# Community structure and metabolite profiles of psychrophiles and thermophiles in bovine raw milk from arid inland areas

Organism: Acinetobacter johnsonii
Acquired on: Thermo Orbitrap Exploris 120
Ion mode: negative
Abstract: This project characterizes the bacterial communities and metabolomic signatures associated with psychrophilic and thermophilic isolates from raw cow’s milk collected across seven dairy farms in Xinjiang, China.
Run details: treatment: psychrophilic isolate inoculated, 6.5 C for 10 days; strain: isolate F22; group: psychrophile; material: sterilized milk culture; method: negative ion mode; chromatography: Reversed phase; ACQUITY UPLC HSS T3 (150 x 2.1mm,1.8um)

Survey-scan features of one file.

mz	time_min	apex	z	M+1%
411.161	5.49	5.0e4	-	-
379.280	5.49	3.6e4	-	-
360.085	5.49	2.9e4	-	-
319.099	5.49	2.0e4	-	-
182.994	5.49	1.7e4	-	-
288.045	5.49	1.4e4	-	-
328.115	5.49	1.3e4	-	-
196.985	5.50	2.2e4	-	-
538.987	5.50	1.9e4	-	-
144.928	5.50	1.8e4	-	-
502.057	5.50	8.4e4	-	-
598.047	5.50	7.3e4	-	-
273.973	5.51	5.9e4	-	-
243.197	5.51	5.3e4	-	-
582.035	5.51	3.1e4	-	-
116.036	5.51	2.9e4	-	-
327.219	5.51	2.4e4	-	-
334.051	5.51	1.9e4	-	-
863.079	5.51	1.9e4	-	-
314.896	5.51	1.8e4	-	-
393.172	5.51	3.9e4	-	-
763.153	5.51	3.7e4	-	-
657.013	5.51	3.3e4	-	-
387.115	5.51	3.1e4	-	-
143.035	5.51	1.9e4	-	-
267.197	5.51	1.9e4	-	-
349.009	5.51	1.6e4	-	-
111.009	5.51	1.5e4	-	-
727.325	5.52	1.0e5	1	69
376.858	5.52	2.6e4	-	-
492.364	5.52	1.9e4	-	-
484.046	5.52	1.8e4	-	-
138.890	5.52	1.6e4	-	-
601.340	5.52	1.5e4	-	-
177.093	5.52	1.3e5	-	-
238.913	5.52	1.0e5	-	-
379.157	5.52	9.8e4	1	26
791.288	5.52	7.2e4	-	-
399.056	5.52	3.8e4	-	-
459.203	5.52	3.8e4	-	-
637.362	5.52	3.4e4	-	-
316.780	5.52	2.9e4	-	-
127.898	5.52	2.6e4	-	-
465.105	5.52	2.2e4	-	-
256.073	5.52	2.1e4	-	-
296.830	5.52	2.1e4	-	-
194.856	5.52	2.1e4	-	-
794.551	5.52	2.0e4	-	-
730.541	5.52	2.0e4	-	-
504.058	5.52	1.7e4	-	-
455.144	5.52	1.7e4	-	-
160.977	5.52	1.6e4	-	-
356.326	5.52	1.5e4	-	-
671.263	5.53	9.1e4	1	51
451.088	5.53	5.0e4	-	-
623.347	5.53	3.6e4	-	-
485.135	5.53	3.5e4	-	-
425.150	5.53	3.2e4	-	-
305.119	5.53	3.1e4	-	-
805.302	5.53	2.8e4	-	-
183.012	5.53	2.7e4	-	-
599.223	5.53	2.3e4	-	-
381.225	5.53	2.1e4	-	-
762.136	5.53	2.1e4	-	-
775.276	5.53	2.0e4	-	-
849.600	5.53	1.9e4	-	-
431.099	5.53	1.7e4	-	-
600.045	5.53	1.6e4	-	-
199.134	5.53	1.4e4	-	-
191.108	5.53	8.9e4	-	-
227.072	5.53	6.7e4	-	-
644.962	5.53	6.4e4	-	-
369.128	5.53	5.2e4	-	-
396.147	5.53	4.0e4	-	-
112.955	5.53	3.8e4	-	-
441.128	5.53	3.8e4	-	-
699.140	5.53	3.7e4	-	-
659.345	5.53	2.5e4	-	-
560.312	5.53	2.2e4	-	-
213.026	5.53	2.2e4	-	-
196.854	5.53	2.2e4	-	-
409.246	5.53	2.1e4	-	-
139.004	5.53	1.9e4	-	-
116.922	5.53	1.5e4	-	-
100.926	5.53	1.5e4	-	-
277.182	5.54	8.3e4	-	-
213.880	5.54	5.1e4	-	-
792.289	5.54	3.8e4	1	80
685.277	5.54	3.7e4	1	56
379.270	5.54	3.4e4	-	-
643.446	5.54	3.1e4	-	-
122.000	5.54	2.8e4	-	-
531.120	5.54	2.7e4	-	-
183.989	5.54	2.6e4	-	-
166.999	5.54	2.4e4	-	-
399.276	5.54	1.9e4	-	-
255.065	5.54	1.5e4	-	-
425.111	5.54	1.1e5	1	39
716.309	5.54	3.1e4	-	-
321.221	5.54	2.8e4	-	-
